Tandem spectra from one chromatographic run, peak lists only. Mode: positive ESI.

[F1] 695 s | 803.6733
mz,intensity
169.0170,11
207.1019,16
238.1567,10
244.0521,10
261.2507,12
275.0904,10
290.2937,10
304.0682,13
323.1430,13
378.1294,11
434.2281,10
445.7312,10
461.2843,13
489.3421,11
531.4389,11
643.4294,10
722.6237,19
734.6589,30
735.7120,16
746.5811,11
756.5308,10
803.6725,999

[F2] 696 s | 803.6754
mz,intensity
95.0882,16
117.9757,12
146.9864,15
152.0403,11
161.0442,10
184.8840,9
185.1287,11
186.0658,11
188.1542,12
195.0038,10
195.1009,12
202.0591,11
215.0443,10
235.1143,13
272.1394,11
449.4321,10
456.2237,10
476.1878,10
687.5011,10
734.6683,24
735.6726,22
803.6749,999

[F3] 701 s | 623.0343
mz,intensity
212.9169,116
282.2767,110
284.3290,117
287.9478,244
289.9508,137
300.2896,117
329.9457,127
349.9601,165
354.9385,107
393.9666,366
413.9691,174
415.9723,173
455.9912,156
475.9956,111
477.9909,382
478.9927,125
540.0051,999
541.0023,101
542.0281,121
558.0065,253
620.7002,291
623.0313,690

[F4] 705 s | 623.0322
mz,intensity
204.9746,124
226.9852,93
257.2324,97
289.9425,108
291.9327,208
300.2834,154
309.9465,105
333.9478,100
393.9674,654
413.9794,145
415.9776,287
455.9823,175
475.9897,315
478.0015,375
478.9810,143
539.9978,522
541.0000,104
558.0236,382
620.4387,105
620.6217,110
620.7017,309
623.0338,999

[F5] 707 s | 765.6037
mz,intensity
131.0877,76
164.0094,68
171.1231,75
175.1084,75
189.1689,76
191.0704,361
192.0736,168
199.1507,71
205.0806,77
207.0956,107
231.0992,64
317.2808,101
319.2252,113
333.1986,83
337.2330,255
411.3603,102
451.3552,999
452.3559,181
510.3601,94
523.3771,112
635.4715,77
765.6075,101

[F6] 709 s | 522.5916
mz,intensity
151.1146,47
239.2312,96
256.3029,83
268.3012,104
269.2991,51
270.3090,54
279.2380,50
296.3285,98
328.3531,121
356.3904,82
418.3504,50
483.9768,52
520.6116,52
522.5961,999

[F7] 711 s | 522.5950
mz,intensity
240.2426,65
247.1281,61
251.1194,53
265.1047,46
267.2633,57
268.2993,136
271.3149,52
286.3040,52
296.3326,173
303.1905,50
316.1968,46
352.3908,45
367.1973,51
403.2411,53
520.5814,87
522.5955,999

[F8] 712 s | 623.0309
mz,intensity
269.9163,98
282.2782,99
283.2794,130
289.9508,97
291.9467,103
300.2910,94
350.9573,117
351.9701,94
373.9504,94
393.9709,177
395.9684,93
415.9774,96
455.9894,190
457.9774,108
475.9850,121
477.9910,331
540.0036,999
541.0167,101
558.0132,183
620.4390,113
620.7072,270
623.0328,947

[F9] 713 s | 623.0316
mz,intensity
189.9638,162
196.9602,127
282.2798,139
300.2870,246
308.9394,128
309.9372,133
353.9585,199
393.9666,154
394.9639,124
415.9782,147
455.9841,414
457.0002,128
475.9895,313
477.9958,194
540.0133,885
541.0032,211
558.0054,426
604.6376,157
620.6792,144
620.7129,304
621.4092,160
623.0298,999

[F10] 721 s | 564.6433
mz,intensity
97.1040,10
210.0836,9
255.9591,8
267.2715,9
270.3075,9
282.2793,22
282.3267,8
284.3353,22
297.3369,13
310.3162,16
312.3701,14
327.3377,18
328.3563,32
340.3973,17
356.3764,13
370.4008,10
451.2449,8
493.8447,9
548.5712,13
562.5847,10
562.6250,17
564.6416,999

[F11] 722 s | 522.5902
mz,intensity
96.0541,42
114.0924,40
115.9678,64
133.9689,42
195.0080,45
232.0606,53
267.2694,94
268.3000,133
270.3059,52
293.0641,45
294.0860,43
296.3289,167
297.3320,42
299.0632,42
340.3830,46
390.3091,45
414.2068,55
450.4968,40
476.1531,43
506.5590,64
520.5621,79
522.5950,999

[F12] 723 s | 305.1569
mz,intensity
160.1189,50
190.0319,38
193.1894,50
212.2306,49
246.2205,40
285.2996,48
305.1570,999

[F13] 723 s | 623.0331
mz,intensity
101.9970,78
204.9737,114
244.9229,63
247.9290,76
252.2825,81
290.9345,77
291.1984,61
309.9484,111
331.9570,79
353.9662,106
393.9745,242
413.9755,162
415.9758,155
455.9782,103
475.9958,180
477.9913,258
540.0087,999
540.9870,127
558.0180,129
620.6985,274
621.4143,219
623.0263,735

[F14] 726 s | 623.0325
mz,intensity
125.9946,82
204.9723,80
289.9407,126
292.9182,87
300.2904,102
329.9572,103
331.9524,88
351.9581,93
393.9654,311
413.9742,166
415.9760,106
455.9808,194
457.9837,110
475.9895,238
477.9857,495
478.9843,93
540.0049,999
541.0051,122
558.0155,267
620.6999,199
621.4118,90
623.0323,835

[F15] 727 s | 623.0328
mz,intensity
269.9359,67
289.9436,70
291.9359,66
331.9513,138
351.9637,93
352.9471,98
373.9663,59
391.9697,69
393.9681,232
395.9691,63
413.9752,217
415.9709,152
455.9863,182
457.9865,106
475.9897,196
477.9849,254
540.0048,999
541.0088,145
558.0191,331
560.0167,62
620.7075,99
623.0289,836

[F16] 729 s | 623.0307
mz,intensity
204.9758,86
287.9453,72
289.9408,87
290.9285,60
311.9445,60
331.9539,143
333.9534,49
351.9548,57
373.9630,60
393.9655,199
395.9703,59
413.9745,188
415.9712,135
455.9911,200
475.9925,221
477.9913,381
478.9886,49
540.0052,999
541.0054,152
558.0156,307
621.4228,76
623.0340,978

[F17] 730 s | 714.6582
mz,intensity
95.0812,82
234.2188,87
252.2658,270
264.2693,288
265.2464,154
266.2631,102
282.2792,999
283.2842,127
296.2921,251
300.2884,337
301.2886,94
314.3010,94
340.2813,110
378.3750,161
379.3683,79
575.5321,74
660.6240,96
678.6309,260
679.6346,110
696.6483,392
697.6500,140
714.6599,70

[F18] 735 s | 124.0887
mz,intensity
106.0628,21
107.0649,145
108.0541,22
120.0831,19
122.0987,128
124.0887,999

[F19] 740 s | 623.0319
mz,intensity
269.9371,46
287.9467,48
289.9447,84
291.9374,48
331.9531,122
333.9504,70
351.9590,96
353.9563,57
373.9675,47
393.9689,249
395.9656,53
413.9766,192
415.9721,189
455.9858,222
457.9844,80
475.9947,254
477.9887,512
478.9895,52
540.0060,999
541.0074,132
558.0164,375
623.0331,935

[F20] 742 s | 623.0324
mz,intensity
287.9478,47
289.9441,59
290.9276,46
291.9382,54
331.9537,111
351.9598,91
353.9586,47
373.9641,47
393.9705,231
395.9648,51
413.9758,160
415.9716,160
416.9603,47
455.9858,211
457.9835,71
475.9944,194
477.9882,372
540.0061,999
541.0056,119
558.0166,357
559.0186,53
623.0323,921

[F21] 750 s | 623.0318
mz,intensity
287.9470,46
289.9419,74
290.9278,51
331.9532,128
351.9598,98
353.9543,44
373.9644,44
393.9705,216
395.9633,47
413.9776,146
415.9715,147
455.9877,231
457.9835,65
475.9928,262
477.9888,393
478.9853,47
540.0060,999
541.0086,105
558.0161,344
623.0318,834

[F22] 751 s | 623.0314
mz,intensity
269.9368,48
287.9471,45
289.9435,63
329.9565,42
331.9535,139
333.9491,47
351.9581,97
353.9544,44
373.9643,47
393.9700,258
413.9764,147
415.9712,138
455.9864,212
457.9813,77
475.9934,251
477.9890,396
478.9909,47
540.0055,999
541.0095,124
558.0166,349
559.0181,44
623.0317,935

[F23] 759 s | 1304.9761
mz,intensity
622.0311,196
683.9537,107
685.9402,96
701.9615,999
702.9618,66
703.8723,41
703.9644,472
704.9738,61
705.9835,56
711.9598,118
1304.9735,156

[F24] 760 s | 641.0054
mz,intensity
156.8838,94
163.9944,96
174.9358,91
230.8882,148
242.9508,103
282.8836,109
327.9705,97
456.7281,109
479.3332,106
487.6951,123
517.9980,115
540.0088,150
540.6825,108
542.2280,93
544.8223,103
560.7704,103
582.0237,130
601.9073,118
602.0251,999
603.0229,268
622.0206,180
641.0144,103

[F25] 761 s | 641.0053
mz,intensity
221.9242,54
290.9888,41
345.0150,43
386.9061,59
429.7626,47
447.6625,43
464.9417,46
465.0532,48
503.6600,44
505.7558,59
516.6534,51
538.0148,70
540.0016,62
549.7820,61
553.9495,46
562.0040,63
579.3375,51
582.0109,44
602.0244,999
603.0272,174
604.0334,45
622.0064,53

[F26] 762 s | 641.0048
mz,intensity
110.0702,54
159.9689,66
284.9222,86
372.2346,55
393.4336,49
423.3896,47
431.7924,56
455.9890,83
478.7528,55
494.2864,65
507.7574,49
514.6618,60
519.9951,65
527.7969,65
540.0180,60
547.3237,51
562.0018,84
582.0081,80
602.0209,999
603.0187,166
604.0366,73
622.0453,83

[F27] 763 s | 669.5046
mz,intensity
540.0046,71
602.0193,123
622.0280,999
623.0278,138

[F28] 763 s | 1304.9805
mz,intensity
282.8738,45
578.8604,43
622.0321,408
623.0244,55
683.9526,227
685.9422,129
701.9641,999
702.9651,150
703.9541,530
704.9088,46
704.9648,101
705.9711,60
712.9651,51
721.9745,43
859.5847,41
880.9968,41
1184.8208,42
1304.9989,358

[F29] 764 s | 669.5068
mz,intensity
540.0035,64
602.0262,126
603.0159,55
622.0312,999
623.0317,159
624.0350,41

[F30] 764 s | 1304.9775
mz,intensity
545.0450,40
622.0355,202
623.0363,62
624.0271,65
683.9567,177
684.9532,53
685.9266,66
685.9912,44
701.9629,999
702.9563,67
703.9559,446
704.9758,60
711.9592,48
1178.3990,53
1286.6045,40
1304.9850,255

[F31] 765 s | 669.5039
mz,intensity
540.0090,104
602.0272,243
622.0286,999
623.0320,241

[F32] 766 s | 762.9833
mz,intensity
457.9771,83
477.9949,154
540.0075,228
541.0115,63
602.0201,405
603.0309,146
622.0291,167
675.9579,115
676.9722,78
677.8868,63
677.9625,870
678.9711,95
693.9709,117
695.9761,999
696.9772,235
705.9830,134
713.9686,118
719.9488,69
720.9652,85
721.9587,539
739.9705,603
740.9567,167

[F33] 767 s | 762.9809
mz,intensity
477.9905,123
481.9957,78
502.0091,124
540.0002,167
602.0211,510
603.0086,98
622.0219,289
622.0731,74
623.0273,79
655.9522,105
675.9747,79
677.9703,648
678.9711,113
693.9593,75
695.9761,999
696.9863,155
705.9721,206
711.9658,173
721.9567,477
722.9637,140
739.9667,578
740.9539,167

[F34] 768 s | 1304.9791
mz,intensity
622.0292,265
683.9573,169
684.9761,48
685.9599,68
701.8846,56
701.9633,999
702.9578,133
703.8939,41
703.9644,277
704.9611,47
711.9438,55
711.9775,69
712.9485,45
941.2670,40
985.8337,54
1109.2772,44
1304.9703,202

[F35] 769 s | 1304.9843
mz,intensity
296.9059,41
595.6630,49
622.0284,273
623.0269,104
631.7797,48
669.1545,41
683.9402,215
684.9720,41
685.9580,90
701.9641,999
702.9697,176
703.9656,309
704.9672,157
705.9731,42
711.9409,83
712.9713,70
742.0719,67
778.0944,51
979.8850,58
1077.1599,43
1080.6184,41
1304.9745,336

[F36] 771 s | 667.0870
mz,intensity
393.9691,40
475.9886,48
540.0098,161
602.0159,99
622.0295,999
623.0353,134
624.0392,42

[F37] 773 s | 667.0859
mz,intensity
477.9853,69
540.0007,121
582.0113,60
602.0244,114
622.0267,999
623.0366,186

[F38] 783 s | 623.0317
mz,intensity
269.9367,45
287.9466,45
289.9438,72
290.9254,44
291.9394,41
331.9521,129
351.9595,97
353.9535,51
373.9624,51
393.9686,239
395.9665,42
413.9758,160
415.9715,152
455.9864,211
457.9835,66
475.9928,230
477.9886,380
478.9887,44
540.0054,999
541.0095,114
558.0164,364
623.0320,927

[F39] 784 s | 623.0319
mz,intensity
269.9356,40
289.9422,62
291.9396,41
329.9580,42
331.9527,128
351.9588,107
353.9562,49
393.9704,240
395.9662,48
413.9763,142
415.9712,151
455.9865,205
457.9825,71
475.9931,225
477.9883,399
478.9868,53
540.0055,999
541.0093,121
558.0164,352
623.0318,944

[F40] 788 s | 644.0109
mz,intensity
275.0970,54
311.9337,80
335.8630,65
357.2372,54
373.9636,90
400.9709,53
455.9837,83
457.9789,51
513.9684,72
514.8987,67
518.0041,82
519.9980,52
540.0163,80
563.0101,53
582.0166,229
597.9095,51
602.0265,919
602.1893,53
603.0200,220
622.0275,82
639.9653,83
644.0134,999

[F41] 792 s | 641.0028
mz,intensity
292.9206,59
331.2171,49
373.9667,49
435.9916,49
539.9927,51
562.0073,76
602.0181,999
602.9389,47
603.0253,169
604.0320,49
623.0298,63
637.9772,48
640.9975,155

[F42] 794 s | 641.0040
mz,intensity
204.0303,71
209.0352,45
248.0019,48
291.9355,45
359.2540,50
418.9768,62
455.9846,82
480.8515,50
488.0004,57
540.0035,98
542.0061,62
562.0412,66
602.0226,999
603.0190,177
617.9673,74
619.8255,50

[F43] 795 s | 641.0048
mz,intensity
283.0634,42
310.9648,44
415.9676,64
518.0066,70
539.9951,46
562.0204,57
582.0060,82
602.0216,999
603.0277,123
637.9800,52
641.0043,152

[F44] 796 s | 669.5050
mz,intensity
540.0117,70
602.0239,110
621.9536,70
622.0270,999
623.0277,188
641.0151,52

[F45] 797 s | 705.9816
mz,intensity
455.9750,44
518.0232,65
540.0044,55
582.0078,91
602.0282,420
622.0346,221
644.0131,999
645.0158,160
651.0413,46
685.9607,54
705.9843,450

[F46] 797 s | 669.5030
mz,intensity
540.0119,99
602.0263,112
622.0299,999
623.0314,256
624.0414,41

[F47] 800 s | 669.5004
mz,intensity
540.0038,68
541.0105,43
602.0255,156
621.9328,43
622.0334,999
623.0324,149
641.0051,49

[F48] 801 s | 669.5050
mz,intensity
540.0059,92
602.0220,124
622.0300,999
623.0294,179
648.4893,42
648.9771,42

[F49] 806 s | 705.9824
mz,intensity
167.0673,53
258.8510,51
374.0223,61
400.9051,60
433.8399,54
540.0021,87
581.9962,79
602.0223,482
603.0280,74
622.0267,148
633.9777,58
644.0153,999
644.9843,85
645.0204,115
647.9802,53
680.9880,49
685.9962,90
686.0292,62
705.9734,479

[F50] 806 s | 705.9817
mz,intensity
120.9853,62
205.0317,70
390.0112,62
534.9402,57
540.0219,68
557.9463,61
581.9995,54
582.0271,66
602.0247,450
603.0280,140
622.0341,129
640.6487,67
644.0119,999
644.9962,117
645.0366,188
646.0054,102
647.0604,61
685.9803,142
704.0218,55
705.9869,447

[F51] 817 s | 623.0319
mz,intensity
289.9425,74
290.9265,51
331.9521,125
351.9594,87
353.9539,44
373.9638,46
393.9708,230
413.9765,161
415.9709,141
455.9864,201
457.9824,75
475.9940,245
477.9881,404
478.9869,53
540.0058,999
541.0076,109
558.0165,322
559.0189,41
623.0319,911

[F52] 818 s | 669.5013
mz,intensity
393.9675,70
478.0032,42
540.0129,177
558.0273,51
582.0203,73
602.0271,124
621.9459,42
622.0250,999
623.0334,302

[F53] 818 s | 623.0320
mz,intensity
125.9933,42
287.9475,49
289.9433,62
290.9283,43
291.9367,45
331.9526,135
351.9585,77
353.9554,54
373.9644,54
393.9688,243
395.9652,46
413.9770,141
415.9711,138
455.9859,215
457.9833,58
475.9918,219
477.9880,399
478.9875,43
540.0052,999
541.0093,119
558.0161,339
623.0316,932

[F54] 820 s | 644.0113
mz,intensity
118.9835,50
182.9767,52
229.9647,57
266.9297,51
368.9486,54
373.9703,64
418.9409,50
455.9783,113
468.8911,62
478.0073,60
538.0098,49
539.9984,86
562.0138,48
582.0156,138
602.0231,703
603.0110,79
619.9623,48
637.9805,85
644.0089,999

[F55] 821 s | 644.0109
mz,intensity
127.9502,63
249.9959,78
269.9479,55
311.9492,61
329.9514,64
340.0607,55
340.9057,65
357.1291,66
393.9706,82
411.9903,66
455.9872,132
518.0052,131
520.0113,65
539.9988,145
562.0042,135
563.0228,61
582.0181,153
602.0273,564
603.0387,151
619.9605,64
639.9723,68
644.0126,999

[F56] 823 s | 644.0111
mz,intensity
136.9871,76
206.9713,45
231.0937,40
288.9418,45
291.0065,43
312.9369,42
343.2145,37
373.9582,69
393.9662,77
462.0210,37
517.9982,96
540.0013,48
581.9987,39
597.9435,44
602.0198,404
603.0181,62
604.0258,56
617.9698,47
630.9977,41
637.9677,58
639.9667,51
644.0126,999

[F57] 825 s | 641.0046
mz,intensity
229.9650,56
323.0300,41
518.0039,49
540.0136,60
582.0143,79
583.0095,71
602.0242,999
603.0260,101
604.0171,56
637.9648,51

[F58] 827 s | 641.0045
mz,intensity
131.9830,44
269.9261,45
292.8716,53
313.8733,43
339.2810,44
358.1394,45
383.9234,56
417.0335,44
520.0111,61
539.9939,43
542.0107,74
582.0135,89
601.9399,58
602.0219,999
603.0288,102
604.0254,60
622.0320,46
641.0070,130

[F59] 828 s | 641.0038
mz,intensity
289.9444,41
311.9496,52
313.2113,65
314.2076,46
373.2249,41
404.8731,49
415.8591,42
430.9498,49
490.7987,45
519.9982,73
538.0045,124
540.0101,63
563.0084,54
582.0081,90
601.9036,48
602.0239,999
603.0222,173
604.0281,131
617.9668,47
622.0295,52
640.9977,120

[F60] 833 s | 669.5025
mz,intensity
540.0021,107
602.0344,121
622.0283,999
623.0473,95

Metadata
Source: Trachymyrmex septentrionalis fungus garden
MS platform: maXis
Sample: time: day 2; extract: dichloromethane:methanol 2:1; material: fungus garden; treatment: untreated (dry)
Title: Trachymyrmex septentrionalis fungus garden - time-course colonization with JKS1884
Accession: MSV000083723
